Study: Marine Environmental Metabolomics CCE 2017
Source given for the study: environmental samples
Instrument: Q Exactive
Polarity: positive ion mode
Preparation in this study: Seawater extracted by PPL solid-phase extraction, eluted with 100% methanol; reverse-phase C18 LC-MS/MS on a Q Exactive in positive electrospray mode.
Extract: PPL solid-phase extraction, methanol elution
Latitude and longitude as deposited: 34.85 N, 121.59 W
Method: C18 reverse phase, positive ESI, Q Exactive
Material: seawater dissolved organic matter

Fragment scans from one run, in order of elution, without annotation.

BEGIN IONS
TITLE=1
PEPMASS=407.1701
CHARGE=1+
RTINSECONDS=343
229.122 832
239.107 853
257.118 963
313.143 862
327.159 962
331.121 865
345.137 899
345.168 945
391.139 806
391.184 999
END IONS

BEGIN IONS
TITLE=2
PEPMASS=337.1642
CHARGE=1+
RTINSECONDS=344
122.060 464
189.091 438
231.101 478
259.133 467
273.149 790
291.123 525
291.159 498
301.143 673
305.148 465
319.154 999
END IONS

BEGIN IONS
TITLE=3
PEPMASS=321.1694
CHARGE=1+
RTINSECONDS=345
119.086 230
171.117 228
173.096 217
215.107 238
257.153 366
275.131 213
275.163 269
303.122 242
303.159 379
321.171 999
END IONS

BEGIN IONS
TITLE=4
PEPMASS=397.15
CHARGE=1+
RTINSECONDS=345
173.097 738
231.101 817
255.138 759
259.096 832
301.107 786
301.143 783
319.118 999
333.170 739
361.166 775
379.182 735
END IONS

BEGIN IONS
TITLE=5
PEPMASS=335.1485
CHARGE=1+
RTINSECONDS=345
215.107 275
225.128 253
229.122 343
243.138 407
271.133 546
275.129 261
289.144 541
299.127 269
317.139 600
335.150 999
END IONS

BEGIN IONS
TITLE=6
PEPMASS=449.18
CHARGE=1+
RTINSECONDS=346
119.086 745
297.112 788
325.144 786
339.160 886
343.156 861
367.154 881
371.149 900
385.168 999
413.159 873
431.171 994
END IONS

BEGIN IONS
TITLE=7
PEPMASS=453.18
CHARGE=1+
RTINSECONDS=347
241.123 351
269.117 345
315.123 345
329.138 442
357.134 530
371.148 340
389.159 351
417.152 340
421.154 403
453.182 999
END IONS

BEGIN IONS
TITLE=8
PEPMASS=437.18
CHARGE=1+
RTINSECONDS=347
253.124 760
299.128 718
313.143 933
341.139 712
355.155 894
359.152 825
373.167 999
401.159 814
405.164 759
419.173 836
END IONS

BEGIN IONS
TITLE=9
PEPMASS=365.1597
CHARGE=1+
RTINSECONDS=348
199.112 349
213.129 353
241.123 433
259.132 356
287.128 468
301.143 611
319.154 395
329.138 362
347.150 666
365.161 999
END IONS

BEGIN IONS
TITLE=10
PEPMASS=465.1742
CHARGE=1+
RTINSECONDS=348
109.065 617
173.096 683
267.101 581
281.117 735
313.144 693
383.149 632
383.188 607
387.143 965
433.153 654
447.162 999
END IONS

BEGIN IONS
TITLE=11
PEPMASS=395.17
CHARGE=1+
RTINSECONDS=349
229.123 488
257.118 551
271.133 587
299.127 604
313.143 634
317.138 692
331.154 796
359.149 613
377.159 914
395.172 999
END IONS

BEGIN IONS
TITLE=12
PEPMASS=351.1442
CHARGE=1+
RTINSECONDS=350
227.108 279
245.117 295
259.132 328
287.128 401
287.164 348
305.138 431
315.159 290
333.133 382
333.170 318
351.143 999
END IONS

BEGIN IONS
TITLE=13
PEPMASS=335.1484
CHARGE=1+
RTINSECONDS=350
211.112 320
229.122 469
243.138 392
257.120 330
271.133 554
275.128 330
289.143 529
299.128 353
317.139 635
335.149 999
END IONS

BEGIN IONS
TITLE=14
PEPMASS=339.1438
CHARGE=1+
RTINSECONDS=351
173.096 695
215.107 801
233.117 770
261.112 844
275.128 732
293.139 699
303.159 641
321.133 999
321.170 617
339.145 829
END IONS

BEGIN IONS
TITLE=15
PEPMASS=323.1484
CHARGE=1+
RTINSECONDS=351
157.101 499
159.117 429
203.106 480
217.122 527
231.138 642
245.117 642
259.133 678
277.144 692
305.138 785
323.150 999
END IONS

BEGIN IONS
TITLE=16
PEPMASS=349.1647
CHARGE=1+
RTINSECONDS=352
171.117 451
243.101 474
243.137 564
257.153 450
271.133 495
285.148 730
303.159 728
313.143 585
331.154 919
349.167 999
END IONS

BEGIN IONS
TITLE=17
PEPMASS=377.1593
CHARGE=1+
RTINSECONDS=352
253.123 180
271.133 182
285.149 184
313.143 294
317.140 234
331.154 298
341.138 185
345.141 249
359.150 375
377.160 999
END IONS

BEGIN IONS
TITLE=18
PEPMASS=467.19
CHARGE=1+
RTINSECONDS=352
211.112 645
283.132 775
297.111 686
297.148 658
311.127 753
343.154 717
371.150 999
403.177 822
435.171 813
447.346 793
END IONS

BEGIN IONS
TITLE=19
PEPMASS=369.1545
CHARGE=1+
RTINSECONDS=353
185.096 695
203.107 839
231.102 822
245.117 962
259.133 657
273.112 852
291.123 992
305.138 951
319.118 666
351.143 999
END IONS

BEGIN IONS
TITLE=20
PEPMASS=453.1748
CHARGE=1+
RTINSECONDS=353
269.117 880
283.133 827
297.112 808
311.128 747
315.122 682
329.139 822
357.134 852
375.144 999
389.159 748
417.149 921
END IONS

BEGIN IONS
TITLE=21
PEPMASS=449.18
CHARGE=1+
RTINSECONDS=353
265.123 689
311.129 967
325.144 881
367.154 729
371.151 697
385.165 805
389.162 668
403.176 746
417.163 679
431.170 999
END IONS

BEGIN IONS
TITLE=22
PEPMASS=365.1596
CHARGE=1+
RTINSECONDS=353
241.123 375
255.138 356
259.133 430
273.148 379
287.127 398
301.143 607
319.153 511
329.138 369
347.150 648
365.160 999
END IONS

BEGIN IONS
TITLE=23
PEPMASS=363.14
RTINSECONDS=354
257.117 211
271.133 191
299.128 226
299.164 307
303.123 194
317.138 250
327.160 230
345.107 190
345.170 278
363.143 999
END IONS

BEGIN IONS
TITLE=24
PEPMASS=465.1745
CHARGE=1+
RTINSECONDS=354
173.096 127
237.128 123
253.121 128
281.117 128
383.149 156
401.158 136
429.194 123
433.153 151
447.163 128
465.179 999
END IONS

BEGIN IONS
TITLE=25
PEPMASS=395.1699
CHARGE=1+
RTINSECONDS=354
229.122 572
243.138 591
271.133 737
299.128 638
313.143 700
317.139 738
331.154 880
359.149 834
377.160 999
395.171 866
END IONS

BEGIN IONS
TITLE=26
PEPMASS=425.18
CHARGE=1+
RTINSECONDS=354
269.117 740
287.128 725
301.142 826
311.128 625
315.122 872
329.138 999
347.149 786
361.166 806
389.158 710
407.172 887
END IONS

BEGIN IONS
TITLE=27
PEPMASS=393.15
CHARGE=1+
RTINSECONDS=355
227.106 181
269.117 216
287.127 195
301.144 180
315.123 215
329.143 210
329.170 198
361.132 199
375.144 325
393.154 999
END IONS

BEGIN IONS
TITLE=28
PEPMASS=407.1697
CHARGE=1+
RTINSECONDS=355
227.107 181
301.143 196
311.127 181
325.144 211
329.138 211
343.155 302
361.167 241
371.150 261
389.159 387
407.171 999
END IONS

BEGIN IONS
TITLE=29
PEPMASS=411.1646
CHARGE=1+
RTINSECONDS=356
231.102 353
259.133 332
269.118 336
273.112 415
287.127 508
333.134 463
347.150 368
375.143 348
379.141 326
411.169 999
END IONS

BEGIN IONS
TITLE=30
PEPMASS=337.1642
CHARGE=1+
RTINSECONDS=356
173.096 429
213.127 412
231.137 479
245.153 416
259.133 524
273.148 645
291.159 640
301.143 514
319.154 846
337.167 999
END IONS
